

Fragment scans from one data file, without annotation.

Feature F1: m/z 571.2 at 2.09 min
59.8 841
64.3 901
103.7 789
119.6 911
145.0 989
146.8 904
166.8 933
220.3 999
232.6 951

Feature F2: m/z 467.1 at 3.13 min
215.6 102
269.0 999

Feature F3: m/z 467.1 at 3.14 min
269.0 999

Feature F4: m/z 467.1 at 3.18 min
65.0 87
84.6 70
89.0 70
102.1 62
106.2 61
137.0 114
151.0 294
169.1 98
182.4 66
195.0 84
197.1 98
220.2 92
223.0 117
224.0 70
241.0 73
249.6 68
268.0 118
269.0 999
402.8 69

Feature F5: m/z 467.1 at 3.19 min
151.0 38
268.0 87
269.0 999

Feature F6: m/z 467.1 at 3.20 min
54.2 115
65.0 221
107.0 155
151.0 691
169.1 125
197.1 172
269.0 999
339.5 134
428.8 139
432.5 120

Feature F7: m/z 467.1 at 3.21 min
215.6 82
215.7 65
268.0 127
269.0 999

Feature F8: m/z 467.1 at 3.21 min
56.3 37
62.5 31
65.6 32
68.2 30
72.5 32
89.7 33
94.8 33
220.2 58
220.2 47
258.8 34
268.0 200
269.0 999

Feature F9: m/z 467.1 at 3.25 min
58.8 43
76.0 53
85.7 55
121.0 48
155.1 48
215.6 250
215.7 117
217.2 50
268.0 116
269.0 999

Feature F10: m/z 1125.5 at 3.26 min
84.8 803
110.2 782
126.5 738
147.7 853
165.4 805
188.9 834
220.2 999
240.4 967
1062.3 824

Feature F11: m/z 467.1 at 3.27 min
52.9 526
55.1 625
74.4 505
92.6 528
93.3 543
136.8 584
174.6 526
220.2 999
268.0 735
269.0 787
348.3 819

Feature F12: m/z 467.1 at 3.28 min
67.9 38
87.0 44
102.4 42
102.4 42
127.1 43
127.5 38
139.1 42
154.0 50
220.2 80
268.0 314
269.0 999
359.1 45

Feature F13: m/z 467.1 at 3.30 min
56.0 48
91.2 47
99.1 54
105.0 51
125.1 45
130.2 52
164.6 51
215.7 350
268.0 115
269.0 999
326.7 53
331.5 47

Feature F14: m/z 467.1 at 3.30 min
57.0 49
59.7 48
63.6 57
90.5 60
96.7 58
135.4 69
137.1 49
268.0 239
269.0 999
447.6 70

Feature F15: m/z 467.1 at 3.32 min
54.0 395
58.1 380
62.4 407
62.4 417
74.1 329
91.5 458
179.3 419
220.2 522
269.0 999

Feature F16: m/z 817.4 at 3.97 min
68.7 61
104.0 61
117.0 64
119.2 64
136.7 63
304.3 118
315.6 60
315.6 67
466.4 63
601.4 250
619.4 999
637.8 77

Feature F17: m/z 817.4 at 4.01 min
64.0 694
73.9 723
141.9 673
215.5 696
215.8 677
220.2 924
294.8 710
601.4 999

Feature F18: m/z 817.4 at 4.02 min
60.7 173
88.7 237
96.6 182
97.2 184
122.3 239
249.0 169
253.8 178
297.7 181
304.3 339
619.4 999

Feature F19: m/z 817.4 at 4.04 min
61.8 853
71.3 774
94.4 833
101.2 762
127.2 765
155.2 756
220.2 999
271.5 948
678.6 879

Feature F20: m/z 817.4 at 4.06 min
58.6 454
90.3 403
92.2 418
95.7 429
150.6 428
304.3 999
438.1 519
507.9 482
740.4 542

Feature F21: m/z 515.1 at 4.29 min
64.1 136
66.7 141
93.0 191
94.3 148
137.0 999
220.2 264
248.4 167
356.7 141

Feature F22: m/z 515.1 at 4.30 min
58.1 118
109.5 111
137.0 999
165.4 105
215.4 786
298.7 105
304.3 130
414.7 106
479.2 510

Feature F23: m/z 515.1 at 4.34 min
93.0 333
94.3 30
137.0 999
144.2 35
151.0 50
211.5 37
337.3 31

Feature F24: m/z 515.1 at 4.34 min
51.8 42
63.1 44
88.5 61
93.0 999
113.2 56
137.0 421
147.0 57
174.3 50
195.5 52
237.1 48
240.0 50
295.1 62

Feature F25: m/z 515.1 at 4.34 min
91.2 37
93.0 71
109.4 42
136.0 43
137.0 999
151.0 275
175.0 40
215.4 264
289.5 45
304.3 54
326.1 51
479.2 573

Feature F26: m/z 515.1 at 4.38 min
59.7 91
73.5 97
82.6 90
93.0 157
137.0 999
159.3 144
220.2 117
299.2 108
504.0 123

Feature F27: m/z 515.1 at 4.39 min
93.0 999
94.7 473
134.3 528
137.0 742
145.1 460
199.5 449
220.2 456
240.3 490
428.7 566
439.1 485

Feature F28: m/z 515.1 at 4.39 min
56.3 116
92.6 113
125.5 105
137.0 615
215.4 999
304.3 151
458.7 128
479.2 183

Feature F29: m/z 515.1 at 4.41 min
50.7 186
54.7 179
77.2 164
100.0 211
103.8 171
113.8 191
137.0 999
157.2 179
220.2 271
248.3 256
258.2 193
442.9 221

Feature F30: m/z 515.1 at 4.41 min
53.4 798
60.2 629
65.0 611
70.0 653
79.6 786
80.2 680
89.5 770
93.0 601
93.0 836
97.6 635
191.5 692
208.8 777
220.2 999
297.1 749
319.1 732
395.0 662
434.7 854
440.1 696
469.3 668

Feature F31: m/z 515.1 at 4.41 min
66.9 137
109.5 129
137.0 152
215.4 999
248.9 158
354.1 151
510.2 144

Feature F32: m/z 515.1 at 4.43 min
53.0 514
96.7 504
114.4 520
137.0 999
220.2 572
220.3 685
333.6 536
428.5 566

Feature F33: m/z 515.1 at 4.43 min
60.3 153
63.4 188
64.4 147
66.8 165
74.8 162
93.0 221
156.3 182
216.0 999
291.1 205
472.6 220

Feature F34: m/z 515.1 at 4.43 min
53.5 174
54.7 165
83.9 160
99.1 137
138.7 146
173.7 167
216.0 725
245.1 167
263.3 164
287.1 999
479.2 172
499.1 151

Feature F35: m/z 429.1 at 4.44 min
50.6 454
51.3 504
71.6 540
99.8 488
106.2 611
220.2 999
246.1 615

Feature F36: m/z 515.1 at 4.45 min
134.2 146
137.0 246
141.1 137
207.1 244
220.2 160
225.1 192
269.1 349
275.4 154
287.1 999
415.9 138

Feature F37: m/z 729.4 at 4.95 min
59.0 999
62.8 455
103.0 655
121.0 520
121.9 567
158.3 520
193.9 537
195.6 590
215.1 581
246.2 482
304.3 878
385.2 572

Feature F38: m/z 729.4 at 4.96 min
59.0 994
66.7 559
68.5 467
69.8 612
137.6 513
220.2 999
250.6 522
591.4 601
669.5 615

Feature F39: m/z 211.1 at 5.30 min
52.8 11
93.0 11
117.0 12
121.0 38
123.0 11
169.1 6
183.1 23
209.1 24
211.1 999
211.1 6
211.1 6
211.2 44

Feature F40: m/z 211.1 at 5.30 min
93.0 37
95.0 7
117.0 47
121.0 191
123.0 39
169.1 39
181.1 11
182.1 11
183.1 70
193.1 10
196.1 29
208.1 8
209.1 77
211.0 6
211.1 12
211.1 999
211.1 7
211.2 25
